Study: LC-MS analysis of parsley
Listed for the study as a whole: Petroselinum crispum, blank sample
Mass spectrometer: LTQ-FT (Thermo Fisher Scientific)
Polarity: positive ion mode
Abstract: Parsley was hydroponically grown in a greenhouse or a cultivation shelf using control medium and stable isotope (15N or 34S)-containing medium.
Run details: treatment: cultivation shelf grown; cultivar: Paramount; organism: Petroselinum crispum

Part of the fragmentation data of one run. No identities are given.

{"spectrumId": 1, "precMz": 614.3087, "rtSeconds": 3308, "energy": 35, "mz_values": [324.2317, 467.4288, 484.7326, 557.7766, 570.3709, 577.4363, 578.3022, 582.1989, 595.3994, 596.4023], "intensity_values": [11.7, 13.7, 10.4, 10.6, 11.1, 17.8, 17.2, 14.3, 41.8, 100.0]}

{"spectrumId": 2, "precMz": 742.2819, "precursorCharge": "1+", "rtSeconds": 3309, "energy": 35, "mz_values": [399.2935, 417.1933, 492.3071, 577.3350, 595.3354, 613.2091, 631.3308, 649.3902, 706.3479, 724.3250], "intensity_values": [3.9, 4.2, 4.1, 51.6, 36.2, 4.1, 5.2, 9.2, 58.7, 100.0]}

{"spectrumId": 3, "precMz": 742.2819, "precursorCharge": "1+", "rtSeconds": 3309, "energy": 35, "mz_values": [577.3904, 578.3655, 595.3651, 596.4439, 613.2548, 649.3769, 706.3323, 707.4468, 724.3365, 725.3889], "intensity_values": [40.6, 7.9, 28.8, 5.2, 5.2, 6.5, 49.4, 12.4, 100.0, 21.5]}

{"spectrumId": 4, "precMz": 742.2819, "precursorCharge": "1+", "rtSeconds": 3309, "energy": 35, "mz_values": [577.3705, 578.3906, 579.4708, 595.4271, 596.3644, 597.4431, 707.3539, 708.3891, 725.3026, 726.3929], "intensity_values": [8.1, 36.9, 12.8, 6.7, 27.5, 9.9, 49.9, 20.3, 100.0, 39.9]}

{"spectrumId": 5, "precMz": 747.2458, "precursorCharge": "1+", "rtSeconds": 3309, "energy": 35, "mz_values": [271.0980, 433.1511, 585.3229, 599.4212, 710.3668, 728.2394, 729.3072], "intensity_values": [100.0, 56.6, 15.3, 4.9, 3.4, 7.6, 5.3]}

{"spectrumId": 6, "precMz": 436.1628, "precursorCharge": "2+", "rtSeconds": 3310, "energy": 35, "mz_values": [308.1652, 362.7630, 371.7121, 398.6133, 417.2840, 418.2693, 427.4543, 564.2373, 590.2251, 595.3701], "intensity_values": [18.1, 100.0, 20.5, 10.8, 7.9, 5.9, 7.6, 7.7, 6.0, 4.3]}

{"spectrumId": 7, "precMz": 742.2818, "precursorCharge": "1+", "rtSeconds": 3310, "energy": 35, "mz_values": [492.3117, 577.3786, 595.3163, 613.2811, 649.3480, 667.3651, 706.3829, 707.4014, 724.3151, 725.4175], "intensity_values": [3.5, 39.1, 30.8, 5.4, 6.1, 3.3, 49.2, 4.5, 100.0, 8.6]}

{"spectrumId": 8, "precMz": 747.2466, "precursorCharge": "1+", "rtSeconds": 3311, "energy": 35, "mz_values": [271.1815, 313.1185, 433.1094, 567.3893, 585.3649, 599.3097, 710.4662, 728.3455, 729.1891], "intensity_values": [100.0, 3.1, 51.6, 3.4, 13.4, 3.8, 3.3, 9.6, 3.7]}

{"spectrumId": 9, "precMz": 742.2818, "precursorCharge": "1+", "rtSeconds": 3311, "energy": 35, "mz_values": [577.5067, 578.3947, 579.3624, 595.3372, 596.3130, 597.3797, 707.3550, 708.3591, 725.3390, 726.3353], "intensity_values": [8.6, 30.4, 13.7, 6.2, 26.4, 8.8, 45.4, 18.8, 100.0, 30.0]}

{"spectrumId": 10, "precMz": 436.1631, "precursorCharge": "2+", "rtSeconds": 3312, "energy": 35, "mz_values": [308.0828, 320.2661, 362.7334, 371.6564, 398.8751, 417.2809, 418.3069, 427.4230, 564.2673, 590.3125], "intensity_values": [19.3, 4.7, 100.0, 24.2, 16.4, 9.9, 6.5, 8.2, 10.6, 5.5]}

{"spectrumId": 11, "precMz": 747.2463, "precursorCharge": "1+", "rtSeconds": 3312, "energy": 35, "mz_values": [271.0978, 433.1292, 585.2333, 728.4021], "intensity_values": [100.0, 58.2, 14.7, 6.9]}

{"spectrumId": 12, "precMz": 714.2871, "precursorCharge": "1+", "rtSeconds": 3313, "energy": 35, "mz_values": [567.2998, 585.2451, 639.4829, 696.4067], "intensity_values": [100.0, 5.3, 16.0, 4.2]}

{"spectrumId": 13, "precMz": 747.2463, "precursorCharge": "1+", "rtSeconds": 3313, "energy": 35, "mz_values": [271.0945, 272.0919, 433.1720, 434.1933, 585.3187, 586.3677, 729.5727], "intensity_values": [100.0, 31.0, 51.0, 26.2, 11.9, 11.9, 5.1]}

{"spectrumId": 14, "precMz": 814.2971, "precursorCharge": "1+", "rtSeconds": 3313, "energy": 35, "mz_values": [592.2250, 610.2258, 649.4294, 650.3973, 667.3222, 684.4030, 685.4177, 721.3212, 739.4785, 796.3290], "intensity_values": [7.1, 15.8, 4.7, 4.7, 67.7, 4.0, 100.0, 4.5, 8.1, 57.5]}

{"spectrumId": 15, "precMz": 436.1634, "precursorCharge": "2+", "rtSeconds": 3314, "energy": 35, "mz_values": [308.0620, 362.7162, 371.7301, 398.6861, 407.1471, 417.3313, 418.3070, 427.0195, 564.2355, 590.3275], "intensity_values": [19.3, 100.0, 30.0, 11.3, 5.4, 10.7, 7.1, 7.7, 9.2, 8.2]}

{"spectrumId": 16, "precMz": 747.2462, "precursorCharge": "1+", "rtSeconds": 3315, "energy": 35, "mz_values": [271.0952, 272.0693, 433.1155, 434.2103, 585.2567, 586.3629], "intensity_values": [100.0, 17.1, 58.4, 19.7, 11.8, 7.5]}

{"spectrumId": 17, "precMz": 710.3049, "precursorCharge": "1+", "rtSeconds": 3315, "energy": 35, "mz_values": [305.1581, 333.2607, 403.2585, 546.4194, 563.3382, 564.3824, 581.3748, 617.4251, 635.3776, 692.3870], "intensity_values": [20.1, 54.2, 9.5, 21.0, 100.0, 6.9, 63.5, 8.1, 45.7, 29.8]}

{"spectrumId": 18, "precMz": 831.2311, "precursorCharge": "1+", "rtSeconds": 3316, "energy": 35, "mz_values": [271.1737, 433.2364, 475.2921, 519.1714, 583.2821, 651.1633, 701.4227, 745.2996, 812.3534, 813.3563], "intensity_values": [84.2, 6.1, 4.2, 100.0, 6.2, 4.3, 3.7, 4.1, 8.3, 4.8]}

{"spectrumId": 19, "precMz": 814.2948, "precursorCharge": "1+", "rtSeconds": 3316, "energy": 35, "mz_values": [564.4018, 592.1863, 610.4469, 649.5328, 650.4057, 667.2985, 685.2508, 739.3077, 778.2635, 796.3700], "intensity_values": [5.2, 6.5, 12.2, 6.8, 3.8, 44.6, 100.0, 5.9, 5.1, 47.7]}

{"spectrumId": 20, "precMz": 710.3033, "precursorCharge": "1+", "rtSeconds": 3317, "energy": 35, "mz_values": [305.2256, 333.2581, 403.2757, 417.3250, 546.4801, 563.3456, 580.5951, 581.3727, 635.3690, 692.4076], "intensity_values": [15.6, 47.4, 8.2, 8.2, 17.5, 100.0, 14.6, 50.8, 37.9, 24.0]}

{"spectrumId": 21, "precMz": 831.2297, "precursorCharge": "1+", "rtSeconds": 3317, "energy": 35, "mz_values": [271.1463, 313.1476, 433.0821, 519.1831, 561.1446, 583.3251, 651.3715, 745.3718, 812.2850, 813.3535], "intensity_values": [81.5, 3.4, 6.2, 100.0, 4.3, 9.1, 3.1, 6.0, 4.2, 3.2]}

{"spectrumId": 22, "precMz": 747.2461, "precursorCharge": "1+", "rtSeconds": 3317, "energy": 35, "mz_values": [271.0829, 272.1021, 433.0880, 434.2065, 499.4282, 575.5173, 585.3799, 586.3851], "intensity_values": [100.0, 36.5, 68.1, 29.9, 3.3, 3.8, 10.5, 14.1]}

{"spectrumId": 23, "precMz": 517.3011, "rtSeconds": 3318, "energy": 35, "mz_values": [339.2234, 356.3817, 371.3097, 388.3680, 499.3622, 500.4569], "intensity_values": [3.0, 4.8, 4.9, 100.0, 6.2, 14.3]}

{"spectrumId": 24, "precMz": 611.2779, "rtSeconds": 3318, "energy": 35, "mz_values": [561.3063, 579.3170, 593.3766], "intensity_values": [12.5, 100.0, 4.2]}

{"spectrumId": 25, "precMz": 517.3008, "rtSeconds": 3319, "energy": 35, "mz_values": [339.3360, 356.3527, 371.3458, 388.3580, 499.3253, 500.3770], "intensity_values": [3.1, 3.8, 4.2, 100.0, 6.1, 14.9]}

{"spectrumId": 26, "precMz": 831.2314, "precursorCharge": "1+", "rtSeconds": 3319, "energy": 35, "mz_values": [271.1268, 403.2280, 433.1255, 475.1657, 519.2535, 583.3029, 651.2878, 745.1789, 812.4064, 813.3775], "intensity_values": [79.8, 3.1, 10.2, 3.5, 100.0, 8.0, 4.1, 3.8, 4.4, 5.7]}

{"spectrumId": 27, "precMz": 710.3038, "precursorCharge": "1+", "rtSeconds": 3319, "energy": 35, "mz_values": [305.3176, 333.2081, 402.0576, 403.2988, 546.2808, 563.3127, 581.3918, 617.4127, 635.4595, 692.3477], "intensity_values": [17.9, 52.5, 7.8, 10.0, 17.3, 100.0, 61.8, 9.9, 35.5, 25.1]}

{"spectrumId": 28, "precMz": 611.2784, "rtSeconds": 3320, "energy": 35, "mz_values": [561.4058, 579.3105, 593.4025], "intensity_values": [17.2, 100.0, 3.0]}

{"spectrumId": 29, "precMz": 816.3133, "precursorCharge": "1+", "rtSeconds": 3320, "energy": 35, "mz_values": [612.2675, 651.3785, 668.3702, 669.3277, 686.4935, 687.3952, 780.5333, 797.2690, 798.5086], "intensity_values": [4.1, 5.0, 6.0, 25.0, 8.7, 18.9, 3.9, 5.2, 100.0]}

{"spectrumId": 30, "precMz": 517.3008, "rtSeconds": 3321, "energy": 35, "mz_values": [356.3390, 371.4009, 388.3655, 499.4361, 500.4229], "intensity_values": [4.6, 4.0, 100.0, 5.6, 13.1]}
